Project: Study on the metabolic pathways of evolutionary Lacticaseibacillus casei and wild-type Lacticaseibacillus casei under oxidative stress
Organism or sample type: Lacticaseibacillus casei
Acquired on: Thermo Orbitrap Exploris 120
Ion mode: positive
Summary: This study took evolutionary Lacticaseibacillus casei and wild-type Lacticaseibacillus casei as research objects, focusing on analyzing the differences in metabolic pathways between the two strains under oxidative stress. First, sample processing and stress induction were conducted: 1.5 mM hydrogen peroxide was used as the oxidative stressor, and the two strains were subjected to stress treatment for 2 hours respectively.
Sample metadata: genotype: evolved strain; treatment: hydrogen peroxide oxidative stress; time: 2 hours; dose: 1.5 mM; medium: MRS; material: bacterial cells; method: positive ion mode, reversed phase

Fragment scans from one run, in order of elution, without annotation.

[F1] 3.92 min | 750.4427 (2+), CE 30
5 to 20%: 151.097 178.115 181.087 199.097 201.113 221.138 239.149 243.122 283.175 327.203 331.175 375.203 1495.885
20 to 50%: 155.070 175.097 195.122 226.930
over 50%: 177.112

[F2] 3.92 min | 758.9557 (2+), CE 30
5 to 20%: 157.086 199.097 217.134 221.139 227.102 245.128 287.150 327.201 331.175 345.185 588.304
20 to 50%: 155.070 175.096 195.123 239.148 283.176
over 50%: 177.112 344.182

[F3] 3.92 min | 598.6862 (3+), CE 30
up to 5%: 151.096
5 to 20%: 155.070 155.099 157.086 175.096 181.086 195.123 199.096 221.139 226.938 239.150 243.121 283.174 287.150 327.202 371.225 419.227
over 50%: 177.112

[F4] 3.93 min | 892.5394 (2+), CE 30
5 to 20%: 155.070 221.139 229.155 230.158 239.149 283.174 327.200 371.227 375.200 386.236 415.253 419.229 463.255
20 to 50%: 175.097 383.228 384.232 385.233
over 50%: 177.112

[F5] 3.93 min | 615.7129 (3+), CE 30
5 to 20%: 151.097 155.070 157.086 175.097 178.116 195.123 199.096 221.138 239.149 283.175 287.148 327.201 371.229 415.254 459.280 503.309 547.331
over 50%: 177.112

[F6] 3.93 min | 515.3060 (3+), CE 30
5 to 20%: 151.097 153.055 175.096 181.086 199.097 221.139 226.936 239.148 243.124 269.512 283.179 362.182 371.228 668.327 1228.606
20 to 50%: 155.071 195.123
over 50%: 177.112

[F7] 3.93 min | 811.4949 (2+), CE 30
5 to 20%: 157.086 178.116 181.086 195.123 199.097 221.139 239.150 243.123 283.175 287.149 327.202 331.175 371.228 375.202 415.253
20 to 50%: 155.070 175.096
over 50%: 177.112

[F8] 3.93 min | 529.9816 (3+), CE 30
up to 5%: 157.086 217.133 245.128 283.176 284.139 302.151
5 to 20%: 155.070 155.083 175.097 195.123 239.149 376.223
20 to 50%: 177.112
over 50%: 229.155

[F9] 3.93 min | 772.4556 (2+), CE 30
5 to 20%: 151.097 153.055 157.086 178.116 181.087 195.122 199.096 219.126 221.138 239.149 243.121 283.176 287.151 327.202 331.173
20 to 50%: 155.070 175.097
over 50%: 177.112

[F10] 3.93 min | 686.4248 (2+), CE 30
5 to 20%: 151.096 153.055 157.085 221.138 226.931 243.124 253.164 287.148 327.201 331.176 371.227
20 to 50%: 155.070 175.097 195.122 199.096 239.149 283.175
over 50%: 177.112

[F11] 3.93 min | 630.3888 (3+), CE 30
5 to 20%: 155.070 157.086 175.096 178.115 195.123 226.935 239.150 265.164 327.201 371.227 375.201 393.209 415.254 503.303 547.331
20 to 50%: 221.138 283.175
over 50%: 177.112

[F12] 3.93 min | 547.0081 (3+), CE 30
5 to 20%: 151.097 155.070 155.100 157.086 175.096 178.116 199.097 221.138 229.155 243.123 263.140 327.203 371.227 415.255
20 to 50%: 195.122 239.148 283.176
over 50%: 177.112

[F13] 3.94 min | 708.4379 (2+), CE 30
5 to 20%: 151.097 157.086 178.116 195.076 199.096 221.138 243.123 287.149 327.202 331.174 371.227
20 to 50%: 155.070 175.097 195.122 239.149 283.175
over 50%: 177.112 229.155

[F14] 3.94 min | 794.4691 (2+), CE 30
5 to 20%: 151.096 157.085 173.081 178.116 181.085 195.123 199.096 221.138 226.947 239.148 243.124 283.174 287.149 331.174 375.201
20 to 50%: 155.070 175.097
over 50%: 177.112

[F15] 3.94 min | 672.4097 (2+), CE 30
up to 5%: 175.096 195.119 199.145 221.138 246.132 279.170 327.202
5 to 20%: 155.070 239.149 245.128 283.175 360.192 361.195 376.222 377.226
20 to 50%: 177.112
over 50%: 473.275 474.278

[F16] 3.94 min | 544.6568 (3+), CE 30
5 to 20%: 151.097 153.054 175.097 181.087 195.123 199.096 221.139 226.933 239.149 243.123 283.178 287.148 331.173 351.200 415.261
20 to 50%: 155.070 229.154
over 50%: 177.112

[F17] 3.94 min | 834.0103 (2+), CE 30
5 to 20%: 151.097 157.087 178.116 195.123 199.097 219.123 221.139 239.149 243.122 283.175 287.149 327.201 331.175 371.230 415.254
20 to 50%: 155.070 175.097
over 50%: 177.112

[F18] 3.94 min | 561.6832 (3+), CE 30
5 to 20%: 151.097 157.086 175.096 178.116 199.096 219.122 221.138 239.148 243.122 283.176 327.201 371.227 415.255 459.279 503.313
20 to 50%: 155.070 195.122
over 50%: 177.112

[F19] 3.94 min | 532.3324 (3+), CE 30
5 to 20%: 151.097 157.086 175.097 178.116 195.123 199.096 215.139 221.138 229.154 243.124 283.175 327.201 371.226 375.201 415.254
20 to 50%: 155.069 239.149
over 50%: 177.112

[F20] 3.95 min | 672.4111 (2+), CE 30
up to 5%: 155.070 175.097 195.125 279.171 283.175 343.185 361.195
5 to 20%: 177.112 239.149 245.128 360.191 376.223 377.226
over 50%: 473.276 474.279

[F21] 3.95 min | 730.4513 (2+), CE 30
5 to 20%: 151.096 157.086 199.096 221.139 226.935 243.123 287.150 327.201 331.175 371.227 375.202 459.278
20 to 50%: 155.070 175.096 195.123 239.149 283.176
over 50%: 177.112

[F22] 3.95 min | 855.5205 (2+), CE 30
5 to 20%: 157.086 178.116 195.123 199.096 219.123 221.139 239.150 243.122 283.176 287.149 327.201 331.175 371.228 375.199 415.251
20 to 50%: 155.071 175.096
over 50%: 177.112

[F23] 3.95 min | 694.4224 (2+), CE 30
5 to 20%: 151.097 157.086 178.116 195.123 199.097 221.137 243.122 287.149 327.202 331.176 371.228 375.202 415.254
20 to 50%: 155.070 175.096 239.149 283.176
over 50%: 177.112

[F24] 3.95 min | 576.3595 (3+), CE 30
5 to 20%: 151.096 157.086 175.096 199.096 219.123 221.137 243.123 265.163 287.148 327.202 371.227 415.254 459.280
20 to 50%: 155.071 195.122 239.149 283.175
over 50%: 177.112

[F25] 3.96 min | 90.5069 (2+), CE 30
over 50%: 44.049

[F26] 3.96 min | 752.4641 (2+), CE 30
5 to 20%: 151.097 153.054 157.085 175.096 195.123 199.097 221.139 226.930 243.124 287.149 327.201 331.174 371.229 375.201
20 to 50%: 155.070 239.149 283.176
over 50%: 177.112

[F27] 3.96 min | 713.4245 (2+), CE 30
5 to 20%: 157.086 161.533 175.097 181.086 199.097 221.139 227.103 229.155 230.114 243.123 283.176 287.150 331.177 344.183
20 to 50%: 155.071 195.122 239.149
over 50%: 177.112

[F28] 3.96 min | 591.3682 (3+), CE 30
5 to 20%: 151.097 157.087 175.096 178.115 195.123 199.097 219.122 221.138 239.148 243.123 283.174 287.148 327.201 371.228 415.255 459.280
20 to 50%: 155.070
over 50%: 177.112

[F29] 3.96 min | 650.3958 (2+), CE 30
5 to 20%: 137.059 151.096 157.086 175.096 178.116 199.096 219.122 221.138 243.123 283.175 287.149 327.201 371.228
20 to 50%: 155.070 195.123 239.149 279.100
over 50%: 177.112

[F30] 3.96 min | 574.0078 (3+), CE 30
5 to 20%: 151.096 157.085 175.096 195.123 199.096 219.149 221.138 229.156 239.149 247.143 263.140 283.176 287.147 481.269 525.284
20 to 50%: 155.070
over 50%: 177.112 215.139

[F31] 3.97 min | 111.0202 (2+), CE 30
up to 5%: 69.994 91.009 97.010
5 to 20%: 79.997 83.997 89.002 91.505 100.014 100.510 115.964 133.975 138.980
20 to 50%: 78.999 111.020
over 50%: 88.004 90.507 99.512

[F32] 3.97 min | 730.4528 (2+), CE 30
5 to 20%: 151.096 157.086 178.115 181.085 199.095 221.138 243.122 283.175 287.148 327.202 331.175 371.226 415.254
20 to 50%: 155.070 175.096 195.122 239.149
over 50%: 177.112

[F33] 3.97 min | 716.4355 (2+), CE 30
5 to 20%: 157.086 175.097 195.123 199.096 201.112 221.139 243.122 287.149 327.202 371.227 375.203 419.228 459.278 463.251
20 to 50%: 155.070 239.149 283.175
over 50%: 177.112

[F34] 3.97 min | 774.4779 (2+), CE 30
5 to 20%: 151.097 157.087 199.097 201.112 219.123 221.138 283.176 287.149 327.201 331.175 371.226 375.202 459.277
20 to 50%: 155.070 175.096 195.123 239.150
over 50%: 177.112

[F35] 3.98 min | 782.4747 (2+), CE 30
5 to 20%: 157.086 175.096 181.085 195.123 199.096 221.138 226.921 239.150 243.122 287.149 327.200 371.227 375.201 419.229 583.321
20 to 50%: 155.070 283.176
over 50%: 177.112

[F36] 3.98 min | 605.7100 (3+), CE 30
5 to 20%: 151.096 155.070 157.086 175.097 195.123 199.097 215.139 219.123 221.138 239.149 243.122 283.176 287.149 327.201 331.175 415.255 459.278
over 50%: 177.112

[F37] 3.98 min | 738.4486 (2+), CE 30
5 to 20%: 157.085 175.096 195.123 199.096 219.124 221.139 239.148 243.122 287.149 331.175 371.227 375.200 415.252 459.278
20 to 50%: 155.070 283.176 327.202
over 50%: 177.112

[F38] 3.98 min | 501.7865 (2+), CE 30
5 to 20%: 120.081 177.112 183.149 230.158 261.123 286.176 399.202 408.192 562.266
20 to 50%: 136.076 155.082 213.159 217.133 245.128 383.229
over 50%: 133.086 185.165 229.155

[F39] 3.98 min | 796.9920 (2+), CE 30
5 to 20%: 151.096 195.122 199.096 201.112 215.139 219.122 239.149 243.123 287.149 327.201 331.174 371.227 415.249
20 to 50%: 155.070 175.095 221.139 283.175
over 50%: 177.112

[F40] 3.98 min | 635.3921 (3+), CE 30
5 to 20%: 151.097 157.086 199.096 221.138 229.154 233.128 243.122 261.125 283.175 287.149 327.202 331.175 371.228
20 to 50%: 155.070 175.097 195.122 239.149
over 50%: 177.112

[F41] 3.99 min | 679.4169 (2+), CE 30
5 to 20%: 151.096 157.086 175.097 178.116 195.123 199.097 201.111 221.138 243.122 283.175 287.151 327.201 331.172 851.862 1085.854
20 to 50%: 155.070 239.150
over 50%: 177.112

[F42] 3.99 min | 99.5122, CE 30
20 to 50%: 55.018 58.929
over 50%: 58.029 69.033 72.045

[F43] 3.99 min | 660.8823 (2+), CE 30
5 to 20%: 177.112 247.128 395.266 427.269 472.294 584.327 878.516
20 to 50%: 169.133 197.128 199.108 229.119 342.181 455.266 736.440
over 50%: 227.103 296.197 344.181 583.324

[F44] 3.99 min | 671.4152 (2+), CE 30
up to 5%: 245.129 279.169 342.181
5 to 20%: 177.112 360.191 376.223 474.280
over 50%: 473.275

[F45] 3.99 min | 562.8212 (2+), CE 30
5 to 20%: 120.081 199.143 229.118 292.166 555.330 566.300 809.414
20 to 50%: 118.086 133.086 171.149 199.108 342.181 344.182 455.266 472.292 584.326
over 50%: 227.103 583.323

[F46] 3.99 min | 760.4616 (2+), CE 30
5 to 20%: 157.085 195.122 221.138 227.102 239.149 243.122 283.177 287.152 331.171 371.227 375.199 415.251 419.228 463.251
20 to 50%: 155.070 175.097 327.203
over 50%: 177.112

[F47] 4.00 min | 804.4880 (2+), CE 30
5 to 20%: 157.087 195.122 199.097 221.138 239.149 241.305 254.619 255.662 283.175 287.149 316.295 327.201 371.228 459.276 507.277
20 to 50%: 155.070 175.097
over 50%: 177.112

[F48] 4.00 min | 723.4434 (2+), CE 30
5 to 20%: 151.097 157.086 178.116 199.096 221.138 243.123 287.149 327.200 371.227 415.254 419.229 459.279
20 to 50%: 155.070 175.096 195.122 239.149 283.175
over 50%: 177.112

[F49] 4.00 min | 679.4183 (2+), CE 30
5 to 20%: 151.097 157.086 194.223 195.122 199.097 221.137 226.938 243.122 265.166 283.176 287.150 331.173
20 to 50%: 155.070 175.097 239.149 327.201
over 50%: 177.112

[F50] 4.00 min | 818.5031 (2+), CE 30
5 to 20%: 181.087 199.095 216.143 226.952 243.124 315.810 327.201 371.225 934.947 1010.628
20 to 50%: 155.071 175.097 195.122 221.138 226.927 239.149 283.177
over 50%: 177.112

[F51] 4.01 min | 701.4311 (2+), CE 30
5 to 20%: 147.101 151.096 202.719 221.139 234.962 243.121 327.199
20 to 50%: 155.070 175.096 195.122 199.097 239.149 283.175
over 50%: 177.112

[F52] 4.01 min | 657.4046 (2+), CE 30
5 to 20%: 137.060 151.096 175.097 199.097 229.155 243.123 287.148 352.789 364.650 371.223 415.252 459.274 689.744
20 to 50%: 155.070 195.123 239.148 283.176
over 50%: 177.112

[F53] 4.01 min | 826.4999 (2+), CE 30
5 to 20%: 175.097 192.963 195.122 200.102 204.944 221.139 232.564 239.150 283.175 287.151 327.200 419.225 1194.097
20 to 50%: 155.070 566.549
over 50%: 177.112

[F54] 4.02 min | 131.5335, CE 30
up to 5%: 112.018
5 to 20%: 78.999 88.004
20 to 50%: 111.020
over 50%: 86.096

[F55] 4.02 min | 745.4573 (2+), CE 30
5 to 20%: 165.631 175.096 221.137 244.133 264.752 327.196 371.221 375.201
20 to 50%: 155.071 239.148 283.175
over 50%: 177.112

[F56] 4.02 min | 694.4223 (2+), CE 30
5 to 20%: 151.096 157.086 199.098 215.140 219.121 221.138 226.939 229.153 243.123 283.174 371.228 415.257
20 to 50%: 155.070 175.097 195.122 239.149 327.201
over 50%: 177.112

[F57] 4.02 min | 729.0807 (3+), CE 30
20 to 50%: 177.113 199.108 228.134 342.182 455.267 472.296 584.324 620.341 638.351 926.498 934.548 1032.612
over 50%: 200.139 227.103 344.182 583.323 834.467 933.540

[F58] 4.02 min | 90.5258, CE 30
up to 5%: 45.053
over 50%: 44.049

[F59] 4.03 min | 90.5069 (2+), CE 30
up to 5%: 45.053 72.081
over 50%: 44.049

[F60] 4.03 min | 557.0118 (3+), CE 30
5 to 20%: 155.070 173.264 221.137 226.925 265.164 327.202 331.173 363.869 459.282 805.784 984.829 1089.891
20 to 50%: 175.097 239.148
over 50%: 177.112

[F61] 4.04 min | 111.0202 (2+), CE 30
up to 5%: 79.997 97.010
5 to 20%: 69.994 83.997 89.002 91.009 91.505 100.014 100.510 115.964 133.975 138.980
20 to 50%: 111.020
over 50%: 78.999 88.004 90.507 99.512

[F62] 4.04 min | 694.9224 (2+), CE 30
5 to 20%: 150.072 151.096 175.097 195.123 199.098 201.007 221.140 226.930 239.150 243.122 283.176 287.149 327.202 715.236 823.293
20 to 50%: 155.070
over 50%: 177.112

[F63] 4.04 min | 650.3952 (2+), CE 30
5 to 20%: 157.086 282.808 287.148
20 to 50%: 151.097 155.070 175.097 223.385 239.150
over 50%: 177.113

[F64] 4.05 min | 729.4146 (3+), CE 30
20 to 50%: 199.108 342.182 455.265 472.296 584.326 638.352 834.471 835.474 926.498 927.498 934.543 1032.608 1033.611
over 50%: 200.139 227.103 344.182 583.324 933.541

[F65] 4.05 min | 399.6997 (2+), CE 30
up to 5%: 117.074 127.039 226.930 282.132 377.208
5 to 20%: 85.028 89.060 120.081 162.092 233.128 233.164 261.123 261.160 275.175 303.171 359.195
20 to 50%: 136.076
over 50%: 116.070

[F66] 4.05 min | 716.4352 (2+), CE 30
5 to 20%: 155.070 175.096 181.086 229.155 239.149 243.123 283.173 327.201 363.168
20 to 50%: 211.145 226.925
over 50%: 177.112

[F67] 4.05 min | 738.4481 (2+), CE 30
5 to 20%: 157.085 163.590 166.271 178.116 180.975 831.340
20 to 50%: 155.071 175.096 195.123 221.138 229.154 239.148 283.175 327.202
over 50%: 177.112

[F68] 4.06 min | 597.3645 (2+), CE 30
up to 5%: 806.237
5 to 20%: 131.071 137.060 155.070 175.097 195.121 199.098 226.940 239.148 271.143 283.363 366.214 431.406 685.039
20 to 50%: 177.112
over 50%: 133.086

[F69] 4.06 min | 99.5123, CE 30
20 to 50%: 71.060
over 50%: 55.018 58.029 69.033 72.044 72.081

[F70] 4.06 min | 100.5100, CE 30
over 50%: 59.060

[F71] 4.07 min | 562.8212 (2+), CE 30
5 to 20%: 120.081 199.145 217.134 229.118 245.128 326.171 809.419
20 to 50%: 118.086 199.108 227.102 342.182 344.183 455.264 472.292 584.327
over 50%: 133.086 171.149 583.323

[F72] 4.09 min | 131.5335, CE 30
up to 5%: 100.014 112.018
5 to 20%: 78.999 88.004
20 to 50%: 111.020
over 50%: 86.096

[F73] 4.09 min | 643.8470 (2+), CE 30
5 to 20%: 213.160 241.154 326.171 343.184 345.185 427.270 456.270 486.272 555.327
20 to 50%: 199.108 229.118 342.182 455.266 472.291 584.325
over 50%: 227.103 344.182 583.324

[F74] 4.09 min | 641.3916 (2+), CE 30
5 to 20%: 137.060 143.478 155.071 172.164 173.056 175.097 195.123 199.096 223.131 239.147 292.060 419.584 545.395 615.325 1015.479 1155.431
20 to 50%: 177.112
over 50%: 133.086
